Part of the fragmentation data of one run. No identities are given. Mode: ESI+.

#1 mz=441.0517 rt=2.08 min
ProductMz: 223.1078; 226.0710; 227.1028; 253.1196; 258.0973; 265.1176; 267.1356; 271.0929; 283.1291; 285.1447; 297.1444; 299.1237; 313.1398; 441.0523
Relative intensity: 6; 8; 4; 5; 7; 4; 5; 7; 100; 56; 6; 11; 17; 31

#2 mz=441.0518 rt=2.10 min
ProductMz: 223.1077; 226.0720; 227.1027; 241.1194; 253.1191; 258.0967; 267.1334; 271.0928; 283.1292; 285.1448; 297.1447; 299.1239; 313.1399; 441.0525
Relative intensity: 5; 7; 4; 5; 7; 6; 5; 6; 100; 54; 6; 10; 15; 29

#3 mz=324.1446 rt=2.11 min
ProductMz: 124.0750; 199.0752; 234.1118; 247.1086; 261.1239; 262.1078; 265.1188; 275.1022; 279.1324; 289.1181; 293.1145; 307.0934; 307.1303; 308.1135
Relative intensity: 22; 19; 19; 16; 19; 33; 24; 22; 44; 23; 32; 22; 100; 21

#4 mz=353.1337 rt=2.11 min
ProductMz: 117.0632; 191.8869; 289.1192; 290.1061; 291.1344; 293.1159; 307.1317; 317.1167; 321.1114; 325.1899; 335.0918; 335.1282; 335.1650; 353.1368
Relative intensity: 14; 14; 20; 16; 14; 27; 36; 33; 30; 28; 14; 64; 29; 100

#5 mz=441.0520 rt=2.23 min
ProductMz: 223.1078; 226.0725; 227.1032; 241.1189; 253.1180; 258.0969; 267.1341; 271.0928; 283.1292; 285.1450; 297.1447; 299.1247; 313.1398; 441.0527
Relative intensity: 6; 7; 5; 6; 5; 6; 6; 7; 100; 60; 5; 11; 16; 33

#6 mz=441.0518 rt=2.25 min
ProductMz: 223.1082; 226.0719; 241.1195; 253.1193; 258.0983; 267.1342; 268.1063; 271.0932; 283.1292; 285.1447; 297.1431; 299.1233; 313.1393; 441.0524
Relative intensity: 6; 9; 5; 5; 5; 6; 4; 9; 100; 54; 6; 11; 16; 33

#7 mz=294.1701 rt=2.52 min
ProductMz: 202.0866; 206.0820; 216.1035; 220.1348; 230.0828; 234.0771; 248.0932; 248.1263; 248.1667; 262.1090; 276.0893; 276.1207; 276.1606; 294.1732
Relative intensity: 2; 2; 2; 2; 2; 2; 3; 4; 3; 3; 4; 5; 6; 100

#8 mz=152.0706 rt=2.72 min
ProductMz: 83.0490; 92.0493; 96.0811; 110.0600; 124.0218; 124.0391; 124.0761; 134.0597; 152.0718
Relative intensity: 1; 1; 1; 5; 1; 1; 2; 1; 100

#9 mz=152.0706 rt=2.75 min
ProductMz: 83.0493; 110.0599; 124.0221; 124.0758; 134.0600; 152.0716
Relative intensity: 1; 4; 1; 2; 1; 100

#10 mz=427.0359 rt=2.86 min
ProductMz: 212.0562; 213.0880; 226.0718; 239.1049; 241.1195; 244.0814; 253.1204; 257.0790; 269.1134; 271.1291; 283.1310; 285.1074; 299.1242; 427.0370
Relative intensity: 7; 7; 4; 5; 7; 7; 4; 4; 100; 45; 5; 9; 17; 33

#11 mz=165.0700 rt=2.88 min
ProductMz: 91.0540; 95.0491; 105.0698; 109.0642; 119.0490; 119.0856; 123.0435; 123.0804; 137.0597; 137.0963; 141.0659; 147.0436; 147.0808; 165.0699
Relative intensity: 1; 1; 1; 2; 1; 2; 1; 2; 2; 2; 1; 1; 2; 100

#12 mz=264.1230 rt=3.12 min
ProductMz: 146.0617; 203.1189; 206.1183; 219.1177; 219.1506; 229.0975; 229.1344; 233.0928; 233.1278; 237.1243; 247.1096; 247.1443; 248.0925
Relative intensity: 4; 4; 3; 5; 11; 9; 4; 3; 4; 6; 30; 100; 5

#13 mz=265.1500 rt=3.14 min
ProductMz: 219.1170; 219.1503; 229.0989; 229.1354; 237.1255; 247.1106; 247.1445
Relative intensity: 4; 11; 4; 3; 4; 19; 100

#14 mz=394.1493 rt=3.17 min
ProductMz: 152.0707; 182.0811; 205.0860; 271.0978; 317.1135; 317.1510; 321.1095; 331.1295; 335.1241; 335.1625; 349.1432; 359.1235; 377.1335; 377.1762
Relative intensity: 27; 21; 26; 33; 53; 29; 26; 54; 36; 21; 67; 36; 100; 77

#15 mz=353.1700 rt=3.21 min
ProductMz: 219.1134; 275.1032; 289.1194; 290.1039; 293.1165; 293.1522; 307.1300; 317.1143; 321.1096; 321.1466; 335.0882; 335.1261; 335.1646; 353.1721
Relative intensity: 8; 2; 4; 2; 4; 2; 5; 3; 4; 3; 2; 9; 8; 100

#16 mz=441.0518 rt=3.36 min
ProductMz: 223.1084; 226.0718; 227.1028; 251.1029; 253.1190; 258.0972; 267.1349; 271.0937; 283.1288; 285.1444; 297.1462; 299.1239; 313.1393; 441.0520
Relative intensity: 8; 7; 6; 5; 8; 7; 7; 12; 100; 67; 8; 12; 19; 38

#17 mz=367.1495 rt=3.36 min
ProductMz: 189.0896; 275.1039; 289.1207; 293.1143; 303.0964; 303.1355; 307.1305; 317.1148; 321.1465; 331.1304; 335.1271; 349.1422; 349.1786; 367.1523
Relative intensity: 10; 13; 18; 11; 16; 16; 15; 19; 21; 15; 34; 57; 21; 100

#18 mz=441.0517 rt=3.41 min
ProductMz: 168.0643; 223.1072; 226.0708; 239.1022; 241.1181; 253.1199; 258.0974; 267.1337; 271.0926; 283.1291; 285.1444; 299.1236; 313.1396; 441.0514
Relative intensity: 4; 7; 8; 5; 6; 8; 6; 7; 7; 100; 58; 12; 18; 30

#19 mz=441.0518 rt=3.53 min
ProductMz: 223.1075; 226.0716; 241.1179; 251.1026; 253.1184; 258.0973; 267.1339; 271.0918; 283.1288; 285.1444; 297.1438; 299.1232; 313.1394; 441.0515
Relative intensity: 6; 7; 6; 5; 7; 7; 4; 9; 100; 56; 7; 13; 21; 33

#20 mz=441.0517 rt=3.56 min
ProductMz: 223.1083; 226.0703; 241.1187; 251.1033; 253.1187; 258.0971; 265.1171; 271.0935; 283.1290; 285.1446; 297.1437; 299.1235; 313.1403; 441.0526
Relative intensity: 8; 10; 5; 5; 7; 8; 5; 9; 100; 63; 5; 11; 21; 36

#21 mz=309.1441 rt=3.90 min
ProductMz: 120.0805; 230.1168; 246.1121; 247.1445; 248.1287; 249.1230; 263.1405; 264.1221; 265.1550; 277.1190; 291.0985; 291.1346; 292.1191; 309.1464
Relative intensity: 18; 11; 9; 21; 8; 9; 16; 9; 16; 17; 16; 44; 10; 100

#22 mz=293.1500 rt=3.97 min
ProductMz: 146.0812; 219.0765; 233.0923; 233.1307; 247.1079; 247.1447; 248.1279; 261.0872; 261.1234; 265.1548; 275.1042; 275.1394; 276.1230; 293.1512
Relative intensity: 4; 3; 3; 4; 3; 5; 8; 3; 16; 6; 6; 31; 4; 100

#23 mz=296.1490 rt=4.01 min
ProductMz: 149.0959; 165.0908; 190.1225; 191.1062; 192.1018; 208.1330; 223.1328; 238.1071; 250.1434; 254.1387; 264.1235; 278.1019; 278.1385; 296.1513
Relative intensity: 25; 30; 8; 17; 19; 20; 7; 28; 57; 12; 7; 9; 9; 100

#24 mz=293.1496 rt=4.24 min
ProductMz: 124.0752; 163.0865; 233.0950; 233.1291; 247.1083; 247.1463; 248.1287; 261.0877; 261.1234; 265.1195; 275.1071; 275.1396; 276.1230; 293.1515
Relative intensity: 4; 6; 6; 4; 5; 8; 11; 7; 13; 4; 10; 20; 6; 100

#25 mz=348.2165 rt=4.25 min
ProductMz: 243.1135; 285.1232; 289.1197; 289.1557; 299.1042; 303.1342; 305.1506; 317.1153; 317.1513; 321.1480; 331.1310; 331.1678; 332.1148; 348.2204
Relative intensity: 13; 14; 28; 17; 10; 24; 18; 27; 100; 13; 60; 27; 12; 42

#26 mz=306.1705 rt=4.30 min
ProductMz: 96.0807; 205.0858; 214.0861; 228.1386; 232.0972; 246.1134; 256.1336; 260.0932; 260.1272; 260.1651; 274.1443; 288.1263; 288.1599; 306.1721
Relative intensity: 10; 5; 2; 7; 2; 2; 16; 2; 3; 7; 29; 5; 29; 100

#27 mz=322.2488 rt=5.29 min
ProductMz: 96.0805; 113.1071; 114.0911; 209.1647; 226.1912; 322.2520
Relative intensity: 6; 11; 21; 100; 16; 82

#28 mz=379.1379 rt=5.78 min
ProductMz: 241.1243; 273.1161; 301.1199; 305.1158; 315.0988; 315.1345; 319.1277; 329.1183; 333.1449; 347.1275; 347.1655; 361.1440; 361.1855; 361.2215
Relative intensity: 30; 50; 49; 39; 38; 42; 54; 33; 55; 87; 100; 67; 72; 38

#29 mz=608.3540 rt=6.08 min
ProductMz: 89.0596; 230.7532; 519.2864; 572.3437; 590.3630
Relative intensity: 36; 22; 29; 23; 100

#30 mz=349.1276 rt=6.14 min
ProductMz: 271.1087; 275.1050; 281.1496; 289.1193; 299.1064; 303.1345; 316.1909; 317.1170; 317.1529; 317.1961; 317.8952; 321.1497; 331.1323; 331.1680
Relative intensity: 29; 31; 44; 62; 29; 45; 35; 69; 39; 29; 100; 26; 73; 43

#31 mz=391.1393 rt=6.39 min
ProductMz: 149.0233; 253.1239; 271.1002; 271.1341; 285.1178; 317.0787; 327.1276; 331.1270; 331.1672; 345.1434; 359.1285; 359.1634; 373.1386; 373.1790
Relative intensity: 69; 36; 37; 41; 38; 38; 58; 68; 52; 61; 68; 62; 72; 100

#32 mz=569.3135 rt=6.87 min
ProductMz: 569.2031; 569.2469; 569.3348; 569.4258
Relative intensity: 5; 14; 100; 4

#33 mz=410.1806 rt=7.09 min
ProductMz: 151.0753; 167.0698; 182.0796; 210.1854; 248.0904; 252.1604; 273.1135; 283.1337; 351.1623; 365.1394; 379.1543; 392.2854; 393.2231; 393.2877
Relative intensity: 47; 42; 52; 64; 43; 100; 64; 48; 45; 50; 63; 59; 83; 44

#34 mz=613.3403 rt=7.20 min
ProductMz: 613.2159; 613.2647; 613.3647; 613.4641
Relative intensity: 4; 15; 100; 4

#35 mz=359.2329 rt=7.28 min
ProductMz: 85.0395; 107.0855; 122.0965; 133.1012; 135.0806; 146.0965; 149.0962; 160.1122; 161.0962; 164.1070; 176.1070; 178.1228; 188.1073; 205.1337
Relative intensity: 10; 20; 19; 29; 33; 11; 36; 11; 33; 32; 20; 14; 10; 100

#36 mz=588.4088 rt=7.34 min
ProductMz: 588.2924; 588.3360; 588.4302
Relative intensity: 6; 12; 100

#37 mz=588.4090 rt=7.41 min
ProductMz: 241.2983
Relative intensity: 100

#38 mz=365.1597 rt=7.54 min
ProductMz: 161.0962; 189.0913; 213.1272; 227.1071; 241.1224; 245.1185; 259.1300; 287.1322; 291.1346; 301.1477; 305.1143; 305.1504; 333.1442; 347.1598
Relative intensity: 55; 62; 59; 55; 60; 58; 84; 69; 62; 67; 59; 100; 78; 84

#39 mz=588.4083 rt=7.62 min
ProductMz: 104.1070
Relative intensity: 100

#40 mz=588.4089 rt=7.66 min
ProductMz: 588.2926; 588.3359; 588.4297
Relative intensity: 6; 12; 100

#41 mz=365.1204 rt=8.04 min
ProductMz: 215.1064; 227.1062; 241.1232; 245.1174; 259.1332; 283.1342; 287.1306; 301.1449; 305.1436; 319.1611; 329.1427; 333.1473; 347.1573; 365.1238
Relative intensity: 11; 12; 12; 12; 11; 11; 13; 13; 13; 12; 11; 16; 18; 100

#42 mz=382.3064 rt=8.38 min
ProductMz: 100.1119; 114.0913; 195.1854; 196.1699; 213.1962; 251.2119; 252.1958; 264.2075; 265.1912; 268.2387; 364.2959; 382.3086
Relative intensity: 26; 9; 3; 11; 25; 15; 6; 3; 7; 12; 100; 61

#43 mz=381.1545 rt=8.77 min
ProductMz: 187.1117; 201.0913; 215.1069; 219.1018; 229.1230; 241.1224; 243.1023; 257.1178; 261.1128; 275.1309; 301.0705; 303.1273; 349.1419; 381.1505
Relative intensity: 15; 14; 14; 11; 12; 12; 16; 21; 16; 13; 25; 20; 25; 100

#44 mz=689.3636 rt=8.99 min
ProductMz: 176.1068; 177.1146; 206.1174; 234.1118; 601.2727; 601.3694; 602.3723
Relative intensity: 100; 14; 23; 11; 6; 49; 5

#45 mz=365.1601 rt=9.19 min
ProductMz: 159.1169; 199.1109; 227.1056; 231.1020; 241.1223; 245.1176; 259.1320; 269.1187; 287.1277; 301.1408; 319.1583; 333.1398; 347.1518; 365.1628
Relative intensity: 18; 23; 23; 19; 24; 18; 29; 21; 24; 22; 18; 21; 27; 100

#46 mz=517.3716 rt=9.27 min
ProductMz: 182.1555
Relative intensity: 100

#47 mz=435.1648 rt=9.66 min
ProductMz: 110.0961; 135.0798; 187.0746; 215.1064; 269.1177; 297.1487; 315.1231; 323.1621; 357.1396; 375.1529; 403.1461; 416.3205; 417.1998; 435.1599
Relative intensity: 11; 11; 9; 9; 12; 11; 9; 15; 10; 11; 13; 10; 11; 100

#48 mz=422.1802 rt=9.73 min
ProductMz: 159.0803; 159.1164; 193.0495; 201.0912; 203.1070; 225.0911; 239.1078; 245.1169; 285.1125; 299.1294; 303.1241; 317.1403; 363.1561; 363.2000
Relative intensity: 64; 74; 69; 75; 64; 64; 69; 75; 100; 79; 83; 62; 71; 64

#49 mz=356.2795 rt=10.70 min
ProductMz: 58.0650; 81.0697; 84.0806; 123.1168; 135.0798; 140.1434; 217.1433
Relative intensity: 98; 16; 16; 100; 7; 52; 19

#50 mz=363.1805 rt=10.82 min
ProductMz: 161.0956; 211.1113; 215.1059; 229.1224; 243.0995; 243.1380; 257.1166; 271.1319; 285.1491; 299.1639; 317.1768; 327.1594; 345.1718; 363.1825
Relative intensity: 20; 18; 22; 28; 20; 18; 23; 23; 21; 23; 19; 21; 29; 100

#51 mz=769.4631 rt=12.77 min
ProductMz: 104.1075; 164.9342; 277.0661; 415.6756; 535.9814; 655.4426; 672.4683; 673.4528; 691.3480; 691.4655; 709.3554; 709.4777; 710.4802; 751.4969
Relative intensity: 8; 6; 6; 7; 6; 8; 6; 21; 11; 50; 21; 100; 8; 14

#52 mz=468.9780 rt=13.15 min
ProductMz: 169.0132; 174.0676; 175.0754; 186.0158; 300.9722; 324.0634; 326.9511; 327.0489; 341.0656; 342.0746; 468.9780
Relative intensity: 23; 53; 17; 10; 5; 3; 5; 2; 2; 2; 100

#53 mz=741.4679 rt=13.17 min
ProductMz: 104.1074; 128.8754; 147.0150; 147.1177; 298.2290; 329.7123; 541.5657; 578.9306; 614.3822; 663.4651; 681.3587; 681.4791; 682.4799; 723.4924
Relative intensity: 15; 6; 6; 9; 5; 6; 6; 6; 6; 35; 18; 100; 14; 13

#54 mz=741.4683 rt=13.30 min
ProductMz: 103.1127; 104.1070; 248.2024; 471.1806; 473.1258; 587.9950; 645.4517; 663.4660; 664.3267; 664.4683; 681.3621; 681.4803; 682.4796; 723.4955
Relative intensity: 6; 16; 13; 5; 7; 6; 11; 32; 7; 10; 18; 100; 21; 12

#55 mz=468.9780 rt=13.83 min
ProductMz: 169.0131; 174.0675; 175.0752; 186.0156; 187.0226; 300.9714; 324.0629; 326.9507; 327.0486; 341.0628; 468.9777
Relative intensity: 23; 48; 15; 9; 2; 4; 3; 6; 2; 2; 100

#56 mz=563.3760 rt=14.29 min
ProductMz: 104.1067; 134.0067; 184.0734
Relative intensity: 100; 22; 41

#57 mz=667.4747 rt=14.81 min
ProductMz: 165.0518; 209.0783; 210.0827; 463.3754; 464.3790; 489.4029; 509.3954; 553.4246; 554.4282; 631.4821; 649.3854; 649.4931; 650.3875; 650.4954
Relative intensity: 10; 74; 8; 100; 32; 7; 9; 27; 6; 9; 12; 71; 6; 30

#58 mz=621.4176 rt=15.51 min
ProductMz: 104.1068; 184.0723; 335.3116
Relative intensity: 100; 75; 63

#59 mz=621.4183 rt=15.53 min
ProductMz: 104.1067; 184.0728; 302.6957
Relative intensity: 100; 75; 53

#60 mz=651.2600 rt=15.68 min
ProductMz: 336.1208; 337.1240; 338.1264
Relative intensity: 75; 100; 71

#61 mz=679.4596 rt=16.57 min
ProductMz: 78.0139; 100.9677; 115.1434; 149.1806; 184.0733; 200.9091; 305.7356; 331.1776; 538.4521; 539.6384; 646.6913
Relative intensity: 67; 63; 62; 80; 62; 63; 63; 62; 100; 64; 70

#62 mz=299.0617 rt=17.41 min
ProductMz: 119.0851; 145.1004; 157.1003; 171.1174; 189.1268; 197.1312; 225.1269; 225.1632; 239.1427; 239.1779; 243.1376; 253.1589; 281.1900; 282.1423
Relative intensity: 64; 65; 57; 73; 53; 57; 66; 53; 93; 56; 54; 55; 75; 100

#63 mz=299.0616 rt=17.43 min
ProductMz: 119.0853; 171.1167; 183.1166; 197.1319; 211.1116; 211.1481; 225.1263; 225.1636; 239.1073; 239.1440; 253.1584; 253.1948; 281.1914; 282.1440
Relative intensity: 37; 39; 52; 40; 43; 47; 59; 51; 51; 100; 54; 38; 47; 86

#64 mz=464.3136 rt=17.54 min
ProductMz: 55.0164; 97.0607; 97.0670; 100.1077; 100.1144; 144.1019; 200.1283; 254.1153; 325.2737; 428.3371; 464.3136
Relative intensity: 4; 3; 7; 5; 13; 4; 10; 13; 30; 100; 44

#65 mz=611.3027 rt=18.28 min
ProductMz: 104.1066; 184.0734; 185.0766; 215.1282; 217.1209; 229.1431; 349.1864; 383.1674; 397.1837; 451.2363; 465.2562; 483.2677
Relative intensity: 42; 100; 16; 20; 12; 43; 16; 68; 89; 34; 39; 28

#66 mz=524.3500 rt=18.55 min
ProductMz: 72.0815; 104.1070; 145.0495; 160.0969; 192.1231; 232.1545; 333.2372; 334.2405; 486.3792; 487.3824; 488.3850; 524.3541
Relative intensity: 23; 4; 4; 21; 3; 9; 24; 5; 100; 40; 18; 37

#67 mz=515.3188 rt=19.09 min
ProductMz: 86.0962; 124.9997; 184.0733; 185.0769; 515.3187
Relative intensity: 7; 5; 100; 20; 79

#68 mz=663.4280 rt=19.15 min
ProductMz: 184.0727; 463.2599
Relative intensity: 100; 96

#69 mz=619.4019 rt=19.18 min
ProductMz: 86.0960; 184.0732; 419.2268
Relative intensity: 30; 100; 74

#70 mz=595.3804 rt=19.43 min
ProductMz: 184.0735; 243.1200; 417.0240; 509.2860; 515.4260; 558.3167
Relative intensity: 100; 91; 47; 81; 82; 47

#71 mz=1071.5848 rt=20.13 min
ProductMz: 267.1214; 305.1357; 306.1390; 319.1545; 361.1666; 387.1824; 405.1818; 405.2283; 407.2025; 445.2189; 689.3915; 789.4891; 790.4930; 1054.6709
Relative intensity: 14; 100; 25; 11; 11; 14; 17; 41; 26; 22; 20; 16; 24; 12

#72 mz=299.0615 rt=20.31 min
ProductMz: 109.1018; 122.0718; 123.1170; 131.0861; 133.1018; 169.1017; 221.1330; 225.1298; 239.1792; 253.1965; 279.0813; 281.1558
Relative intensity: 75; 60; 70; 55; 100; 54; 77; 82; 78; 57; 58; 66

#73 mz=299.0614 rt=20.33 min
ProductMz: 122.0708; 183.1168; 197.1316; 215.1423; 225.1639; 239.1420; 239.1812; 271.1130; 281.1537; 281.1887
Relative intensity: 100; 56; 85; 58; 78; 59; 64; 50; 64; 80

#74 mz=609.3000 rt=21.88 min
ProductMz: 460.2240; 461.2269; 462.2340; 463.2392; 475.2414; 547.2896; 548.2074; 548.2913; 549.1710; 549.2107; 549.2947; 550.2983; 577.2918; 581.3044
Relative intensity: 4; 8; 14; 11; 4; 7; 3; 30; 5; 13; 100; 6; 4; 3

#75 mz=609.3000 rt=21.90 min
ProductMz: 461.2286; 462.2332; 463.2409; 489.2605; 547.2687; 548.2736; 549.1707; 549.2070; 549.2761; 550.2779; 577.2737; 581.3043
Relative intensity: 8; 12; 9; 3; 6; 19; 4; 8; 100; 5; 4; 3

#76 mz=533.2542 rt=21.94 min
ProductMz: 460.2242; 461.2764; 476.2178; 477.2269; 489.2693; 504.2503; 505.1675; 505.1996; 505.2601; 533.2550
Relative intensity: 7; 19; 8; 21; 10; 5; 5; 6; 79; 100

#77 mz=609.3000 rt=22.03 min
ProductMz: 461.2377; 462.2336; 463.2404; 495.1561; 533.2545; 547.2885; 548.2742; 549.1713; 549.2101; 549.2770; 581.3231
Relative intensity: 5; 8; 8; 6; 5; 4; 11; 5; 10; 100; 3

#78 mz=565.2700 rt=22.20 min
ProductMz: 88.9206; 423.2531; 478.2378; 481.2623; 491.2489; 494.2343; 503.2578; 504.2484; 505.2511; 506.2582; 533.2578; 537.2125; 537.2769; 565.2741
Relative intensity: 3; 3; 12; 7; 6; 8; 6; 14; 100; 51; 5; 6; 77; 12

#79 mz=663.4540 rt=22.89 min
ProductMz: 327.0770; 383.1407; 439.2032; 495.2659; 551.3271
Relative intensity: 4; 26; 72; 100; 6

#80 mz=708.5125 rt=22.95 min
ProductMz: 144.1021; 184.0735; 227.2008; 236.1494; 383.1420; 428.3363; 439.2035; 446.3474; 454.3521; 472.3633; 480.3694; 495.2663; 498.3794; 551.3286
Relative intensity: 7; 19; 100; 44; 7; 5; 33; 13; 4; 10; 4; 96; 13; 20

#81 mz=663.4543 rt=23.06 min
ProductMz: 327.0774; 383.1409; 439.1291; 439.1541; 439.2036; 495.1760; 495.2077; 495.2662; 551.3450
Relative intensity: 5; 29; 3; 4; 78; 6; 7; 100; 5

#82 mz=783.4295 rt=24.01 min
ProductMz: 109.1280; 197.8756; 270.9858; 273.1803; 310.9584; 329.0271; 332.3732; 454.2018; 484.2723; 532.4979; 555.1552; 555.2406; 603.2205; 762.7983
Relative intensity: 3; 3; 33; 21; 4; 26; 4; 4; 4; 4; 12; 100; 4; 4

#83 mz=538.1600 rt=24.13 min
ProductMz: 91.0571; 149.0449; 167.0555; 168.0552; 169.0518; 239.0950; 241.0916; 299.0619; 300.0621; 301.0592; 344.9753; 345.9770; 346.9743; 361.0261
Relative intensity: 28; 15; 58; 10; 16; 13; 7; 86; 40; 100; 12; 10; 35; 13

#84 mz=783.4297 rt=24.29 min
ProductMz: 198.9653; 230.9923; 270.9857; 273.1791; 288.9969; 329.0270; 453.2915; 555.1504; 555.2370
Relative intensity: 3; 3; 35; 19; 7; 29; 4; 9; 100

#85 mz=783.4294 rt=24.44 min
ProductMz: 230.9930; 270.9860; 273.1796; 288.9956; 329.0275; 453.2892; 555.1517; 555.2207
Relative intensity: 3; 32; 19; 7; 36; 5; 7; 100

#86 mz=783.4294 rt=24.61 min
ProductMz: 270.9858; 273.1801; 288.9993; 329.0270; 555.1545; 555.2395
Relative intensity: 29; 22; 7; 35; 13; 100

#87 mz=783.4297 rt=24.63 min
ProductMz: 270.9857; 273.1802; 288.9975; 329.0274; 453.2923; 555.1535; 555.2389
Relative intensity: 29; 22; 6; 33; 4; 10; 100

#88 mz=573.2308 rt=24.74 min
ProductMz: 198.9648; 228.9753; 270.9857; 271.9893; 288.9963; 345.0226
Relative intensity: 12; 4; 100; 6; 11; 18

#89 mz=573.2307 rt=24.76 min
ProductMz: 198.9645; 228.9755; 270.9858; 271.9892; 288.9963; 345.0224
Relative intensity: 13; 5; 100; 7; 11; 21

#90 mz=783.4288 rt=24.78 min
ProductMz: 270.9856; 273.1799; 288.9963; 329.0274; 330.0306; 453.2825; 555.1133; 555.1503; 555.2203; 556.2235
Relative intensity: 37; 26; 8; 36; 3; 4; 6; 8; 100; 26

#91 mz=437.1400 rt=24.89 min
ProductMz: 191.0361; 193.0155; 205.0517; 218.0599; 219.0674; 231.0675; 232.0754; 233.0829; 246.0910; 273.1150; 274.1224; 311.0238; 409.1185; 432.1341
Relative intensity: 14; 19; 17; 45; 91; 32; 100; 32; 24; 19; 17; 21; 18; 36

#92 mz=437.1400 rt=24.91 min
ProductMz: 193.0156; 218.0601; 219.0676; 231.0678; 232.0754; 233.0832; 235.0624; 246.0912; 273.1150; 274.1224; 299.0244; 311.0243; 409.1185; 432.1344
Relative intensity: 20; 43; 94; 34; 100; 30; 14; 19; 16; 17; 12; 24; 17; 32

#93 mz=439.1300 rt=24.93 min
ProductMz: 195.0112; 219.0688; 220.0553; 221.0631; 232.0753; 233.0627; 234.0708; 235.0788; 248.0866; 275.1097; 276.1189; 313.0201; 411.1147; 434.1299
Relative intensity: 24; 15; 49; 100; 16; 34; 100; 26; 16; 19; 17; 29; 20; 34

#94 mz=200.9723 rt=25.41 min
ProductMz: 53.9394; 63.9557; 93.9691; 104.1349; 126.9853; 145.1016; 145.9359; 152.0185; 159.0803; 159.1174; 173.0966; 177.0695; 190.0578; 195.0811
Relative intensity: 24; 24; 24; 24; 24; 53; 25; 28; 41; 50; 91; 100; 28; 43

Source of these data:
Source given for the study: environmental samples
Acquired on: Q Exactive
Preparation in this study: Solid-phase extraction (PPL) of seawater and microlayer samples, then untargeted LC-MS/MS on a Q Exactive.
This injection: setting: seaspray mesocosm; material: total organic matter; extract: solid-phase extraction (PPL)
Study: Environmental MEtabolomics from SEASCAPE Ocean Seaspray Mesocosm Experiment 2019
